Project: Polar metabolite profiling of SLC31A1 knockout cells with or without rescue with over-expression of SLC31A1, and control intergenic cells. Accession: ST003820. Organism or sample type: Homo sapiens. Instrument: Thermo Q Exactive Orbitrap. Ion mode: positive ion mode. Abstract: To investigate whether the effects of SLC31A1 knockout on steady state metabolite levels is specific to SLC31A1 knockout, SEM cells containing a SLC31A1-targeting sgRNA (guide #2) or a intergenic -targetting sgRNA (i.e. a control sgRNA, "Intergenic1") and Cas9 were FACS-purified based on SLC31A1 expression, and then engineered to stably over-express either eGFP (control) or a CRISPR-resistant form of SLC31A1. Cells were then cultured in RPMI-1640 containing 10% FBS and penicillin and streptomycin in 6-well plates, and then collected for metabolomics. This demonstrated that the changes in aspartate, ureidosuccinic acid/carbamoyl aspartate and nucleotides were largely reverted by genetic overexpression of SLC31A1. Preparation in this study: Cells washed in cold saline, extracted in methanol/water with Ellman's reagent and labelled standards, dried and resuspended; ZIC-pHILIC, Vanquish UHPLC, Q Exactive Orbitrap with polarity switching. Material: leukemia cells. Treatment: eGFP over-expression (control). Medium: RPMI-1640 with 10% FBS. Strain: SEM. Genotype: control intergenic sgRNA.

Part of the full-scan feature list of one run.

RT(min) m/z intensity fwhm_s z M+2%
3.04 134.081 2.5e5 21 - -
3.04 336.199 2.2e5 14 - -
3.04 365.190 2.2e5 34 - -
3.04 314.181 2.1e5 19 - -
3.04 84.044 1.9e5 10 - -
3.04 245.980 1.8e5 10 - -
3.04 152.071 1.7e5 21 - -
3.07 111.092 2.2e6 94 - -
3.07 246.170 9.6e5 30 - -
3.07 99.092 5.4e5 37 - -
3.07 192.124 4.1e5 22 - -
3.07 245.099 2.7e5 27 - -
3.07 595.242 2.3e5 53 - -
3.07 115.095 2.1e5 24 - -
3.07 172.108 1.9e5 26 - -
3.07 371.092 1.6e5 8 - -
3.10 167.093 1.5e6 21 - -
3.10 349.111 7.7e5 27 - -
3.10 72.081 5.6e5 96 - -
3.10 354.337 4.1e5 115 - -
3.10 248.078 3.8e5 16 - -
3.10 157.097 3.7e5 37 - -
3.10 469.188 3.4e5 48 - -
3.10 314.127 2.4e5 26 - -
3.10 343.134 2.3e5 24 - -
3.10 623.248 2.1e5 30 - -
3.10 116.107 1.5e5 61 - -
3.10 172.097 1.4e5 26 - -
3.12 311.107 3.1e5 21 - -
3.12 109.101 2.9e5 98 - -
3.12 551.217 2.5e5 22 - -
3.12 233.915 2.5e5 21 - -
3.12 263.096 1.9e5 16 - -
3.12 218.081 1.9e5 18 - -
3.12 535.210 1.8e5 22 - -
3.12 324.065 1.5e5 22 - -
3.15 239.175 1.9e6 21 1 -
3.15 141.066 1.4e6 32 - -
3.15 355.063 9.1e5 18 1 -
3.15 90.055 4.7e5 27 - -
3.15 235.913 1.8e5 22 - -
3.15 103.955 1.7e5 22 - -
3.15 154.044 1.7e5 37 - -
3.18 170.092 1.6e6 19 - -
3.18 145.097 6.4e5 19 - -
3.18 180.088 2.3e5 21 - -
3.18 132.066 1.3e5 21 - -
3.20 192.087 4.1e5 19 - -
3.20 124.112 1.6e5 34 - -
3.20 138.055 1.5e5 27 - -
3.20 173.128 1.4e5 24 - -
3.23 120.066 2.1e6 16 - -
3.23 250.093 5.0e5 16 - -
3.23 248.134 4.7e5 32 - -
3.23 164.067 4.0e5 35 - -
3.23 247.094 3.8e5 34 - -
3.23 273.254 1.9e5 50 - -
3.23 200.055 1.7e5 16 - -
3.23 231.119 1.6e5 16 - -
3.23 130.050 1.5e5 18 - -
3.26 385.169 8.3e5 69 - -
3.26 529.234 5.5e5 30 - -
3.26 417.195 5.2e5 62 - -
3.26 179.104 4.9e5 19 - -
3.26 238.107 4.7e5 32 - -
3.26 511.210 4.6e5 29 - -
3.26 385.156 4.2e5 29 - -
3.26 504.888 3.7e5 21 - -
3.26 102.055 2.9e5 19 - -
3.26 601.267 2.5e5 51 - -
3.26 204.087 2.1e5 32 - -
3.26 399.395 1.9e5 37 - -
3.26 128.071 1.8e5 43 - -
3.26 451.178 1.6e5 19 - -
3.26 154.086 1.6e5 16 - -
3.26 428.276 1.6e5 42 - -
3.26 399.065 1.5e5 14 - -
3.26 183.076 1.4e5 29 - -
3.28 171.149 6.2e5 26 - -
3.28 431.385 4.0e5 82 - -
3.28 479.184 2.9e5 21 - -
3.28 307.100 1.9e5 21 - -
3.31 439.177 8.2e5 27 - -
3.31 187.071 5.8e5 18 - -
3.31 218.103 3.9e5 67 - -
3.31 367.145 3.6e5 19 - -
3.31 119.090 2.0e5 117 - -
3.31 155.118 1.8e5 24 - -
3.31 182.077 1.6e5 8 - -
3.31 730.538 1.6e5 29 - -
3.31 211.180 1.5e5 29 - -
3.31 198.076 1.4e5 11 - -
3.34 126.103 1.9e6 10 - -
3.34 119.081 1.6e6 11 - -
3.34 128.118 1.1e6 8 - -
3.34 217.119 5.6e5 19 - -
3.34 183.124 3.3e5 61 - -
3.34 246.135 3.1e5 58 - -
3.34 124.051 2.4e5 37 - -
3.34 105.066 2.3e5 8 - -
3.34 151.073 2.1e5 13 - -
3.34 204.113 2.1e5 24 - -
3.34 252.109 1.9e5 26 - -
3.34 240.107 1.8e5 16 - -
3.34 123.092 1.8e5 30 - -
3.34 198.099 1.4e5 21 - -
3.34 262.201 1.4e5 16 - -
3.39 149.071 1.1e6 16 - -
3.39 272.110 3.6e5 24 - -
3.39 108.044 1.6e5 13 - -
3.39 249.130 1.5e5 14 - -
3.39 146.081 1.4e5 18 - -
3.42 126.055 1.0e6 29 - -
3.42 327.048 9.5e5 18 - -
3.42 186.160 2.6e5 93 - -
3.42 334.150 2.6e5 19 - -
3.42 253.128 2.5e5 45 - -
3.42 299.086 1.9e5 14 - -
3.44 211.080 1.0e6 14 - -
3.44 261.130 5.8e5 21 - -
3.44 188.128 2.9e5 83 - -
3.44 247.115 2.5e5 16 - -
3.44 512.984 2.0e5 8 - -
3.44 189.123 2.0e5 113 - -
3.44 254.175 1.7e5 35 - -
3.44 500.984 1.6e5 6 - -
3.47 239.139 2.0e6 99 1 -
3.47 283.112 1.5e6 21 - -
3.47 472.916 1.1e6 25 1 13
3.47 301.137 1.1e6 37 - -
3.47 217.104 7.3e5 18 - -
3.47 639.025 7.1e5 16 1 -
3.47 234.077 6.4e5 88 - -
3.47 115.123 6.0e5 101 - -
3.47 585.016 5.8e5 29 - -
3.47 116.071 5.1e5 32 - -
3.47 599.057 3.8e5 27 - -
3.47 142.050 3.6e5 25 - -
3.47 602.042 3.3e5 13 - -
3.47 272.060 3.1e5 13 - -
3.47 139.073 3.1e5 14 - -
3.47 221.103 2.8e5 75 - -
3.47 199.071 2.6e5 48 - -
3.47 488.890 2.5e5 22 3 -
3.47 142.620 2.4e5 38 - -
3.47 290.269 2.3e5 57 - -
3.47 141.139 2.3e5 82 - -
3.47 147.076 2.2e5 33 - -
3.47 729.081 2.2e5 14 - -
3.47 817.651 1.7e5 14 - -
3.47 71.060 1.6e5 33 - -
3.47 932.832 1.5e5 16 - -
3.50 204.123 2.0e6 51 1 -
3.50 333.163 5.5e5 51 - -
3.50 393.065 3.7e5 14 - -
3.50 313.176 3.1e5 43 - -
3.50 530.011 3.1e5 11 - -
3.50 662.021 2.8e5 19 - -
3.50 174.099 2.7e5 16 - -
3.50 532.015 2.7e5 30 - -
3.50 243.207 2.2e5 77 - -
3.50 114.111 2.1e5 72 - -
3.50 837.619 1.7e5 19 - -
3.50 90.091 1.7e5 99 - -
3.50 773.588 1.6e5 27 - -
3.50 270.155 1.4e5 22 - -
3.52 153.113 9.8e5 11 - -
3.52 167.081 8.5e5 19 - -
3.52 513.020 7.5e5 16 - -
3.52 900.860 6.4e5 19 1 34
3.52 153.066 5.8e5 19 - -
3.52 172.072 5.3e5 8 - -
3.52 894.852 3.5e5 19 - -
3.52 316.042 3.4e5 17 - -
3.52 315.088 3.3e5 19 - -
3.52 113.090 2.9e5 27 - -
3.52 422.978 2.7e5 59 - -
3.52 127.098 2.6e5 33 - -
3.52 102.128 2.6e5 121 - -
3.52 121.076 2.6e5 35 - -
3.52 470.899 2.3e5 30 - -
3.52 222.098 2.0e5 46 - -
3.52 916.834 1.9e5 11 - -
3.52 193.159 1.8e5 74 - -
3.52 74.079 1.6e5 19 - -
3.52 135.055 1.5e5 22 - -
3.55 134.081 7.2e5 16 - -
3.55 211.140 5.8e5 49 - -
3.55 457.201 5.7e5 41 - -
3.55 194.085 3.8e5 49 - -
3.55 106.086 3.1e5 16 - -
3.55 499.883 2.1e5 27 - -
3.55 173.136 1.5e5 10 - -
3.55 211.119 1.5e5 8 - -
3.55 126.091 1.5e5 30 - -
3.58 171.076 1.9e6 43 - -
3.58 119.081 1.1e6 16 - -
3.58 373.169 4.7e5 32 - -
3.58 910.850 4.2e5 21 - -
3.58 445.202 3.9e5 35 - -
3.58 143.154 3.5e5 78 - -
3.58 559.998 1.8e5 33 - -
3.58 274.140 1.8e5 30 - -
3.58 840.646 1.4e5 14 - -
3.60 215.054 5.9e5 17 - -
3.60 400.244 2.0e5 101 - -
3.60 380.013 1.8e5 19 - -
3.63 177.098 1.3e6 17 - -
3.63 150.066 7.4e5 16 - -
3.63 377.146 3.0e5 24 - -
3.63 500.876 2.9e5 32 - -
3.63 200.078 1.6e5 21 - -
3.66 498.880 1.1e6 37 - -
3.66 109.040 6.8e5 16 - -
3.66 155.054 2.7e5 17 - -
3.66 541.235 1.9e5 70 - -
3.66 113.067 1.8e5 11 - -
3.66 214.071 1.6e5 33 - -
3.68 440.943 6.3e5 16 - -
3.68 573.016 6.2e5 17 1 -
3.68 229.091 5.7e5 17 - -
3.68 868.888 5.3e5 17 1 35
3.68 594.999 3.3e5 14 - -
3.68 146.069 2.7e5 17 - -
3.68 657.049 2.4e5 22 - -
3.68 193.134 2.3e5 101 - -
3.68 163.082 2.0e5 13 - -
3.68 353.129 1.9e5 11 - -
3.68 222.156 1.5e5 10 - -
3.71 95.060 1.5e6 21 - -
3.71 873.923 7.0e5 29 1 37
3.71 523.956 4.1e5 33 - -
3.71 133.072 3.0e5 24 - -
3.71 563.026 2.4e5 10 - -
3.71 113.075 2.1e5 13 - -
3.71 247.201 2.0e5 67 - -
3.71 383.218 1.5e5 30 - -
3.71 119.086 1.3e5 17 - -
3.74 198.098 2.0e5 27 - -
3.74 207.109 1.7e5 21 - -
3.74 248.076 1.6e5 11 - -
3.74 114.055 1.6e5 54 - -
3.76 127.086 1.3e6 35 - -
3.76 86.096 4.2e5 29 - -
3.76 233.114 3.8e5 17 - -
3.76 245.114 2.9e5 27 - -
3.76 259.130 2.8e5 10 - -
3.76 246.135 2.6e5 32 - -
3.76 241.119 2.6e5 70 - -
3.76 223.119 2.5e5 25 - -
3.76 219.124 2.5e5 29 - -
3.76 128.143 2.3e5 110 - -
3.76 236.114 1.9e5 35 - -
3.76 130.061 1.8e5 29 - -
3.76 271.130 1.7e5 16 - -
3.76 216.196 1.7e5 59 - -
3.76 151.061 1.6e5 24 - -
3.76 454.925 1.6e5 22 - -
3.76 144.175 1.6e5 19 - -
3.76 394.353 1.3e5 45 - -
3.79 152.071 2.0e6 17 1 -
3.79 139.123 8.8e5 120 - -
3.79 836.915 5.6e5 25 1 -
3.79 125.107 3.3e5 57 - -
3.79 100.112 3.2e5 99 - -
3.79 134.060 2.7e5 19 - -
3.79 450.901 2.0e5 19 - -
3.79 254.175 1.6e5 52 - -
3.79 575.027 1.4e5 11 - -
3.79 482.405 1.3e5 48 - -
3.79 212.055 1.3e5 35 - -
3.81 168.065 1.4e6 19 - -
3.81 846.906 7.0e5 27 1 32
3.81 140.107 6.2e5 17 - -
3.81 381.021 4.6e5 25 - -
3.81 186.076 4.0e5 37 - -
3.81 203.139 3.7e5 41 - -
3.81 121.040 2.9e5 37 - -
3.81 189.098 2.4e5 19 - -
3.81 541.044 2.3e5 11 - -
3.81 172.206 2.2e5 16 - -
3.81 595.957 1.9e5 27 - -
3.81 491.961 1.7e5 17 - -
3.81 235.913 1.6e5 33 - -
3.81 233.915 1.6e5 40 - -
3.84 229.104 1.9e6 43 1 -
3.84 150.055 1.3e6 16 - -
3.84 114.066 1.0e6 43 - -
3.84 331.147 8.7e5 24 - -
3.84 479.945 4.1e5 43 - -
3.84 251.082 3.6e5 32 - -
3.84 385.049 3.5e5 30 - -
3.84 169.072 3.1e5 37 - -
3.84 173.092 1.8e5 38 - -
3.84 105.074 1.3e5 35 - -
3.87 553.044 3.5e5 17 - -
3.87 115.039 2.7e5 22 - -
3.87 154.044 1.5e5 46 - -
3.87 415.211 1.4e5 17 - -
3.89 85.040 5.2e5 49 - -
3.89 162.076 1.8e5 14 - -
3.92 284.070 8.8e5 21 - -
3.92 309.127 7.0e5 40 - -
3.92 158.092 3.1e5 27 - -
3.97 477.950 2.2e6 46 1 -
3.97 103.087 2.0e6 11 - -
3.97 474.010 1.7e6 48 1 14
3.97 150.076 1.6e6 32 - -
3.97 158.190 8.6e5 27 - -
3.97 117.066 7.6e5 16 - -
3.97 128.118 6.3e5 13 - -
3.97 115.050 6.2e5 17 - -
3.97 87.055 6.0e5 8 - -
3.97 131.081 5.6e5 32 - -
3.97 183.088 3.4e5 17 - -
3.97 174.099 2.7e5 24 - -
3.97 625.076 2.0e5 27 - -
3.97 100.051 1.9e5 21 - -
3.97 222.135 1.9e5 21 - -
3.97 243.131 1.7e5 10 - -
3.97 231.124 1.6e5 11 - -
3.97 185.103 1.5e5 13 - -
3.97 132.077 1.3e5 8 - -
3.97 146.081 1.3e5 13 - -
4.00 103.050 9.2e5 16 - -
4.03 150.112 9.7e5 13 - -
4.03 446.011 4.0e5 40 - -
4.03 268.104 2.7e5 24 - -
4.03 222.079 2.1e5 64 - -
4.03 187.083 1.7e5 22 - -
4.03 355.112 1.6e5 40 - -
4.03 160.043 1.5e5 49 - -
4.03 257.077 1.5e5 51 - -
4.05 410.941 8.0e5 54 1 -
4.05 191.067 6.4e5 24 - -
4.05 172.060 5.6e5 33 - -
4.05 469.202 3.6e5 30 - -
4.05 197.128 3.3e5 22 - -
4.05 257.113 2.9e5 24 - -
4.05 218.082 1.6e5 24 - -
4.05 105.042 1.6e5 57 - -
4.05 124.112 1.5e5 17 - -
4.08 369.003 2.9e5 48 - -
4.08 338.019 2.1e5 78 - -
4.08 428.951 1.5e5 48 - -
4.11 225.069 1.1e6 17 1 -
4.11 445.946 4.4e5 51 - -
4.11 445.953 4.3e5 17 - -
4.11 841.951 3.1e5 45 - -
4.11 210.087 3.0e5 121 - -
4.11 289.136 1.6e5 22 - -
4.11 123.075 1.4e5 25 - -
4.11 191.111 1.4e5 56 - -
4.13 354.120 6.4e5 45 - -
4.13 449.969 3.4e5 33 - -
4.13 188.078 3.1e5 24 - -
4.16 217.104 2.3e6 25 1 -
4.16 221.121 1.3e6 91 - -
4.16 249.130 5.6e5 21 - -
4.16 259.115 4.3e5 22 - -
4.16 112.050 3.9e5 25 - -
4.19 180.087 1.8e6 30 1 -
4.19 147.088 6.0e5 16 - -
4.19 138.055 3.6e5 14 - -
4.19 184.206 1.4e5 57 - -
4.21 155.093 7.5e5 6 - -
4.21 181.108 6.2e5 8 - -
4.21 156.065 3.9e5 21 - -
4.21 145.097 3.7e5 8 - -
4.21 75.055 2.9e5 24 - -
4.21 159.088 2.5e5 22 - -
4.21 183.076 1.7e5 59 - -
4.21 118.066 1.4e5 27 - -
4.24 481.049 2.1e6 8 - -
4.24 180.077 7.0e5 21 - -
4.24 169.108 7.0e5 6 - -
4.24 238.180 5.5e5 21 - -
4.24 134.117 2.7e5 24 - -
4.24 168.149 2.2e5 99 - -
4.24 613.077 1.5e5 13 - -
4.24 355.075 1.4e5 10 - -
4.27 335.106 1.9e6 72 1 -
4.27 230.066 5.4e5 32 - -
4.27 174.076 3.3e5 49 - -
4.27 143.027 2.1e5 16 - -
4.27 161.038 1.5e5 17 - -
4.29 336.023 2.3e6 110 - -
4.29 74.060 7.1e5 24 - -
4.29 445.937 1.6e5 46 - -
4.32 338.342 6.2e5 52 1 -
4.32 222.122 1.6e5 43 - -
4.34 228.093 2.3e5 49 - -
4.34 184.097 1.9e5 92 - -
4.37 110.071 2.0e6 6 - -
4.37 151.098 2.0e6 6 - -
4.37 136.087 1.7e6 6 - -
4.37 154.097 1.5e6 6 - -
4.37 284.070 1.4e6 8 - -
4.37 163.098 1.3e6 6 - -
4.37 225.069 1.3e6 6 - -
